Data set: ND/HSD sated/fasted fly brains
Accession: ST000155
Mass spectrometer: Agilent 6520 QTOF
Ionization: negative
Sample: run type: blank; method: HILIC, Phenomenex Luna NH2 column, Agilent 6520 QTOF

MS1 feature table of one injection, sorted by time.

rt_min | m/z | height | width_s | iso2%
22.99 | 150.942 | 8.0e2 | 27 | -
22.99 | 233.045 | 7.6e2 | 8 | -
22.99 | 275.015 | 5.8e2 | 17 | -
22.99 | 296.886 | 5.3e2 | 10 | -
23.00 | 560.805 | 1.1e3 | 88 | -
23.00 | 272.883 | 8.3e2 | 35 | -
23.00 | 684.796 | 6.5e2 | 7 | -
23.00 | 863.741 | 5.7e2 | 52 | -
23.00 | 604.817 | 5.3e2 | 27 | -
23.02 | 114.929 | 9.2e2 | 12 | -
23.04 | 295.891 | 6.3e2 | 31 | -
23.04 | 332.890 | 5.3e2 | 8 | -
23.05 | 674.791 | 5.6e2 | 54 | -
23.05 | 283.265 | 5.5e2 | 39 | -
23.07 | 356.847 | 5.2e2 | 6 | -
23.09 | 399.863 | 1.1e3 | 112 | -
23.09 | 716.756 | 6.6e2 | 15 | -
23.09 | 812.747 | 6.1e2 | 34 | -
23.10 | 270.930 | 8.4e2 | 22 | -
23.10 | 761.768 | 7.5e2 | 81 | -
23.10 | 356.995 | 6.5e2 | 46 | -
23.10 | 254.958 | 6.2e2 | 10 | -
23.10 | 674.800 | 5.7e2 | 19 | -
23.10 | 171.138 | 5.2e2 | 29 | -
23.12 | 637.786 | 1.0e3 | 51 | -
23.12 | 672.748 | 6.7e2 | 11 | -
23.12 | 312.976 | 5.9e2 | 4 | -
23.15 | 502.838 | 1.1e3 | 51 | -
23.15 | 432.829 | 6.6e2 | 16 | -
23.17 | 252.924 | 1.1e3 | 30 | -
23.17 | 581.938 | 9.1e2 | 23 | -
23.17 | 330.851 | 6.4e2 | 16 | -
23.17 | 491.799 | 5.7e2 | 10 | -
23.17 | 158.923 | 5.7e2 | 9 | -
23.17 | 319.887 | 5.6e2 | 5 | -
23.19 | 516.813 | 7.4e2 | 13 | -
23.19 | 604.809 | 6.7e2 | 11 | -
23.19 | 354.954 | 6.6e2 | 19 | -
23.20 | 554.816 | 1.1e3 | 97 | -
23.20 | 734.770 | 1.0e3 | 83 | -
23.20 | 364.889 | 7.7e2 | 39 | -
23.20 | 141.017 | 6.3e2 | 9 | -
23.20 | 376.949 | 6.3e2 | 6 | -
23.20 | 356.997 | 5.8e2 | 10 | -
23.20 | 337.065 | 5.6e2 | 9 | -
23.20 | 648.806 | 5.1e2 | 17 | -
23.22 | 345.009 | 1.0e3 | 17 | -
23.22 | 379.911 | 8.5e2 | 22 | -
23.22 | 360.970 | 7.7e2 | 14 | -
23.22 | 550.770 | 6.8e2 | 79 | -
23.22 | 561.807 | 6.0e2 | 8 | -
23.22 | 174.058 | 5.9e2 | 32 | -
23.22 | 648.815 | 5.2e2 | 17 | -
23.24 | 191.019 | 9.1e2 | 49 | -
23.24 | 983.998 | 8.7e2 | 64 | -
23.24 | 595.798 | 8.3e2 | 14 | -
23.24 | 684.785 | 7.6e2 | 30 | -
23.24 | 379.907 | 6.1e2 | 6 | -
23.24 | 544.849 | 6.1e2 | 51 | -
23.25 | 356.850 | 6.5e2 | 17 | -
23.25 | 381.904 | 6.0e2 | 43 | -
23.25 | 332.883 | 5.6e2 | 9 | -
23.25 | 597.886 | 5.2e2 | 11 | -
23.27 | 314.894 | 8.5e2 | 14 | -
23.27 | 313.906 | 8.1e2 | 11 | -
23.27 | 285.098 | 6.0e2 | 12 | -
23.27 | 376.942 | 5.7e2 | 12 | -
23.27 | 598.816 | 5.3e2 | 12 | -
23.29 | 198.954 | 1.1e3 | 24 | -
23.29 | 253.020 | 8.2e2 | 52 | -
23.29 | 623.822 | 6.3e2 | 38 | -
23.29 | 254.957 | 6.2e2 | 13 | -
23.29 | 726.794 | 6.1e2 | 7 | -
23.29 | 211.922 | 5.2e2 | 7 | -
23.30 | 339.897 | 1.0e3 | 25 | -
23.30 | 1030.012 | 9.3e2 | 72 | -
23.30 | 276.929 | 7.5e2 | 9 | -
23.30 | 175.956 | 5.7e2 | 31 | -
23.32 | 255.234 | 1.1e3 | 51 | -
23.32 | 150.940 | 8.3e2 | 26 | -
23.32 | 330.849 | 7.2e2 | 12 | -
23.32 | 390.865 | 6.9e2 | 12 | -
23.32 | 538.802 | 6.3e2 | 25 | -
23.32 | 491.806 | 5.9e2 | 14 | -
23.32 | 614.783 | 5.7e2 | 43 | -
23.34 | 413.823 | 1.1e3 | 7 | -
23.34 | 716.761 | 9.1e2 | 21 | -
23.34 | 313.899 | 6.7e2 | 9 | -
23.34 | 176.980 | 6.2e2 | 18 | -
23.35 | 523.986 | 6.2e2 | 45 | -
23.35 | 491.797 | 5.9e2 | 8 | -
23.35 | 803.765 | 5.8e2 | 30 | -
23.35 | 733.769 | 5.7e2 | 82 | -
23.37 | 272.884 | 1.1e3 | 16 | -
23.37 | 254.903 | 9.8e2 | 15 | -
23.37 | 276.931 | 7.1e2 | 27 | -
23.37 | 332.895 | 5.9e2 | 17 | -
23.39 | 559.803 | 5.5e2 | 11 | -
23.40 | 581.940 | 9.5e2 | 51 | -
23.40 | 701.805 | 5.9e2 | 8 | -
